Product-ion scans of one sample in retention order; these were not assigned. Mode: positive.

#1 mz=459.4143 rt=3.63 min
mass/charge | abundance
:--- | :---
59.0625 | 999
69.0469 | 156
88.0724 | 117
88.1138 | 528
89.1192 | 393
100.1120 | 375
101.1119 | 502
214.1863 | 183
325.2306 | 338
339.2402 | 920
399.2658 | 250

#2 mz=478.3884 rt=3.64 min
mass/charge | abundance
:--- | :---
88.0765 | 356
88.1130 | 999
391.2821 | 24
478.3840 | 734

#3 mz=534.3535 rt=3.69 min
mass/charge | abundance
:--- | :---
88.0765 | 543
88.1128 | 999
100.1128 | 201
143.1143 | 29
143.1531 | 187
144.1145 | 111
235.0979 | 37
250.1210 | 57
347.2851 | 45
369.0015 | 93
397.0368 | 412
397.0650 | 72
411.0957 | 203
427.0794 | 124
433.1542 | 259
435.2851 | 126
439.1294 | 349
474.2769 | 87
474.3568 | 26
499.2959 | 81
517.2365 | 370
517.3167 | 329

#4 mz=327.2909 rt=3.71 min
mass/charge | abundance
:--- | :---
83.0874 | 88
84.0829 | 74
88.1139 | 83
98.9838 | 999
100.1105 | 279
151.0532 | 158
152.0560 | 119
152.0676 | 198
153.0688 | 254
156.0705 | 100
168.0560 | 83
174.9918 | 713
181.0078 | 87
215.0271 | 413
228.0947 | 97
228.1655 | 73
229.0928 | 122
233.0404 | 123
250.9999 | 801
251.0465 | 382
309.2779 | 156
327.2902 | 131

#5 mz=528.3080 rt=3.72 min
mass/charge | abundance
:--- | :---
203.1431 | 111
219.1733 | 915
355.2143 | 40
355.2268 | 20
511.3528 | 176
528.3050 | 999

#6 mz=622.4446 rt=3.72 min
mass/charge | abundance
:--- | :---
100.1141 | 137
133.0679 | 49
184.0757 | 48
371.2712 | 27
389.2704 | 200
399.3312 | 28
559.4640 | 33
622.4393 | 999

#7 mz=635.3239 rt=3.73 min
mass/charge | abundance
:--- | :---
219.1662 | 62
223.0438 | 20
243.1802 | 14
271.2054 | 29
279.1196 | 59
361.1027 | 34
467.1269 | 127
467.1410 | 19
523.1958 | 167
579.2480 | 80
579.2604 | 84
617.1754 | 22
635.3195 | 999

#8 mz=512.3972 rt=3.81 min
mass/charge | abundance
:--- | :---
89.0617 | 145
125.0608 | 94
133.0855 | 222
177.0883 | 158
177.1081 | 153
317.3225 | 174
323.3329 | 157
327.2000 | 999
335.3426 | 77
379.3545 | 769
389.3426 | 200
397.2599 | 84
421.3598 | 531
421.3814 | 280
431.3474 | 87
449.3649 | 359
467.3713 | 113
467.3926 | 227
477.3465 | 183
477.3635 | 92
477.3823 | 114
495.3750 | 334

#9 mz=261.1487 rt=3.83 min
mass/charge | abundance
:--- | :---
98.9769 | 999
99.9775 | 273
140.0019 | 212
141.0041 | 514
141.0357 | 36
158.9983 | 630
159.0330 | 450
160.0127 | 153
160.0323 | 383
200.9342 | 172
200.9642 | 86
201.0292 | 129
201.0502 | 86
201.0683 | 515

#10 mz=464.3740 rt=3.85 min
mass/charge | abundance
:--- | :---
74.0976 | 848
84.0839 | 20
88.1124 | 32
300.9810 | 38
335.2085 | 50
342.0261 | 50
343.0141 | 67
343.9722 | 30
363.1649 | 21
363.1998 | 42
381.1999 | 43
381.2261 | 32
429.3769 | 56
429.3934 | 34
431.0724 | 23
447.1141 | 100
447.2745 | 46
447.3359 | 58
464.3700 | 999

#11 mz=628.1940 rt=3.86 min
mass/charge | abundance
:--- | :---
149.0435 | 23
207.0323 | 63
223.0625 | 244
241.0774 | 29
266.9970 | 195
281.0502 | 194
297.0849 | 75
341.0153 | 160
355.0696 | 859
371.1011 | 999
389.1112 | 26
429.0875 | 168
445.1205 | 232
577.1183 | 25
593.1527 | 52
611.1591 | 50
611.1808 | 26
628.1937 | 622

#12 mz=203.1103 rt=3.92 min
mass/charge | abundance
:--- | :---
82.9998 | 986
88.0781 | 88
98.0941 | 408
101.0091 | 993
101.9504 | 249
102.0921 | 143
128.9501 | 361
143.0210 | 56
143.0549 | 999
161.9749 | 60
162.0390 | 359
173.1087 | 248
203.1134 | 352

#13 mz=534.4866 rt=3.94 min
mass/charge | abundance
:--- | :---
100.1129 | 413
143.1183 | 69
143.1522 | 42
144.1171 | 58
352.2175 | 76
369.0060 | 87
397.0403 | 174
397.0607 | 45
411.0870 | 122
427.0896 | 145
435.1665 | 47
435.2876 | 47
439.1207 | 318
474.2748 | 49
499.2180 | 61
499.3410 | 40
517.2200 | 64
517.2485 | 90
517.3356 | 41
517.3597 | 82
517.4222 | 72
534.4790 | 999

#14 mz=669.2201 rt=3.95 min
mass/charge | abundance
:--- | :---
59.0642 | 145
119.0817 | 15
219.1734 | 662
279.0783 | 19
279.0994 | 57
502.9334 | 51
570.3516 | 136
570.3651 | 54
570.3937 | 41
596.3762 | 156
607.0292 | 87
609.0660 | 56
616.1733 | 42
625.1131 | 71
625.1237 | 28
632.7391 | 14
637.4181 | 72
651.1767 | 14
669.2250 | 999

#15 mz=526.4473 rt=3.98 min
mass/charge | abundance
:--- | :---
59.0625 | 20
88.0770 | 119
88.1136 | 563
89.0630 | 44
100.1123 | 19
100.1211 | 23
131.0715 | 24
133.0886 | 20
191.0847 | 48
253.2521 | 33
283.1776 | 29
327.2038 | 157
327.2837 | 38
341.1763 | 77
409.3955 | 32
427.3424 | 36
443.2623 | 44
473.4352 | 143
491.4469 | 115
509.4014 | 39
509.4221 | 27
526.4453 | 999

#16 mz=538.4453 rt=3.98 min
mass/charge | abundance
:--- | :---
83.0858 | 74
100.1132 | 999
100.1238 | 147
129.0627 | 154
159.0766 | 82
184.0726 | 155
207.0357 | 164
223.0645 | 507
281.0521 | 436
283.0530 | 228
297.0817 | 187
385.2833 | 128
386.3017 | 171
403.2975 | 218
403.3098 | 98
404.3061 | 382
439.2066 | 136
497.2834 | 145
503.3812 | 110
521.1136 | 260
521.4268 | 260
521.5316 | 112

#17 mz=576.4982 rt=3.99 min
mass/charge | abundance
:--- | :---
81.0714 | 30
95.0877 | 33
135.1195 | 23
174.1467 | 21
243.2058 | 35
279.2333 | 493
375.3275 | 26
415.3589 | 25
417.3649 | 38
447.3528 | 49
505.4400 | 25
523.4437 | 87
531.2783 | 29
541.4159 | 29
541.4525 | 94
541.4720 | 55
559.3787 | 36
559.4691 | 999
576.4905 | 834

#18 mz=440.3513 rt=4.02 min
mass/charge | abundance
:--- | :---
88.0743 | 35
88.1087 | 35
89.0605 | 104
100.1133 | 416
107.0739 | 152
180.9748 | 58
303.2898 | 999
382.1982 | 96
405.3808 | 49
423.2359 | 25
423.3351 | 227
440.3505 | 532

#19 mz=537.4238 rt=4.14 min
mass/charge | abundance
:--- | :---
59.0621 | 523
100.1166 | 134
101.1201 | 202
151.0795 | 329
281.0518 | 56
282.0446 | 262
386.2987 | 132
393.3027 | 199
416.0270 | 341
417.2743 | 319
417.2917 | 228
433.2561 | 999
433.2992 | 558
461.1869 | 647
477.2727 | 366
477.3061 | 122
477.3198 | 317
477.3344 | 122
479.2062 | 293
519.4397 | 76
520.4100 | 306

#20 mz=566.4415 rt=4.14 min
mass/charge | abundance
:--- | :---
88.1139 | 71
100.1156 | 50
121.1019 | 27
165.0919 | 23
175.1409 | 32
233.2268 | 45
257.2144 | 33
287.2769 | 35
369.3526 | 999
473.3385 | 45
479.3744 | 124
548.3658 | 27
566.4467 | 546

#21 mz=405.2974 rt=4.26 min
mass/charge | abundance
:--- | :---
57.0727 | 83
71.0877 | 158
85.1052 | 29
101.1160 | 32
113.1300 | 60
149.0231 | 490
167.0352 | 33
222.8883 | 56
238.9212 | 29
256.9620 | 67
257.0378 | 40
261.1464 | 92
275.1576 | 63
279.1526 | 32
321.1988 | 34
322.1833 | 72
322.2198 | 102
344.8918 | 35
344.9967 | 35
345.0806 | 35
345.1239 | 47
405.2940 | 999

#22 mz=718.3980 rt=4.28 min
mass/charge | abundance
:--- | :---
83.0919 | 7
100.1129 | 238
123.0810 | 9
184.0710 | 108
490.2402 | 34
595.3995 | 38
701.2119 | 62
701.2361 | 90
718.3981 | 999

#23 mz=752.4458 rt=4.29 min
mass/charge | abundance
:--- | :---
88.1137 | 50
119.0833 | 14
307.1230 | 23
353.1862 | 15
441.1923 | 15
447.1706 | 35
531.2804 | 35
597.2711 | 17
653.3340 | 690
665.3503 | 40
665.3732 | 20
670.4809 | 28
752.4426 | 999

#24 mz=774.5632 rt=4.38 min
mass/charge | abundance
:--- | :---
184.0726 | 226
756.5493 | 959
774.5587 | 999

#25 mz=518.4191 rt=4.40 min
mass/charge | abundance
:--- | :---
59.0662 | 16
83.0859 | 33
84.0792 | 27
88.1157 | 36
100.1131 | 423
180.9810 | 24
181.0925 | 12
182.1625 | 16
239.1518 | 18
269.1456 | 20
275.1703 | 15
360.3214 | 28
401.3477 | 24
417.2099 | 36
419.2213 | 85
419.2751 | 12
435.2332 | 12
435.2679 | 25
459.2494 | 64
501.3848 | 60
518.4209 | 999

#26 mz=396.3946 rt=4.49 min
mass/charge | abundance
:--- | :---
59.0624 | 999
84.0841 | 21
100.1097 | 23
127.0831 | 42
295.2145 | 64
297.2320 | 32
396.3910 | 793

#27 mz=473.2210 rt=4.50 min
mass/charge | abundance
:--- | :---
147.0208 | 107
147.1181 | 30
165.0311 | 44
210.9910 | 29
229.0025 | 42
305.0334 | 45
361.0951 | 109
417.1588 | 999
473.2207 | 455

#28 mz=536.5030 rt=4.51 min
mass/charge | abundance
:--- | :---
83.0866 | 23
84.0951 | 35
85.0289 | 24
88.1122 | 24
100.1128 | 286
111.0417 | 81
111.1183 | 54
147.0619 | 31
199.1199 | 135
281.0517 | 64
319.1951 | 80
385.2987 | 201
437.3569 | 80
441.1143 | 27
441.1320 | 107
451.3765 | 503
476.3024 | 84
519.3685 | 999

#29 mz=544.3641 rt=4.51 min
mass/charge | abundance
:--- | :---
55.0567 | 12
100.1130 | 364
226.0044 | 12
227.0092 | 36
227.0793 | 12
509.3194 | 36
544.3687 | 999

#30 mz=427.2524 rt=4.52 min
mass/charge | abundance
:--- | :---
83.0863 | 8
84.0886 | 6
100.1154 | 22
101.1120 | 22
157.0006 | 22
164.9853 | 171
179.0015 | 278
218.9758 | 13
238.9142 | 20
247.0657 | 102
262.9818 | 14
427.2492 | 999

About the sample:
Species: Homo sapiens
Material: plasma
Treatment: peak exercise
Method: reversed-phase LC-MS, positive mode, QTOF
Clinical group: scleroderma with PAH
Dataset: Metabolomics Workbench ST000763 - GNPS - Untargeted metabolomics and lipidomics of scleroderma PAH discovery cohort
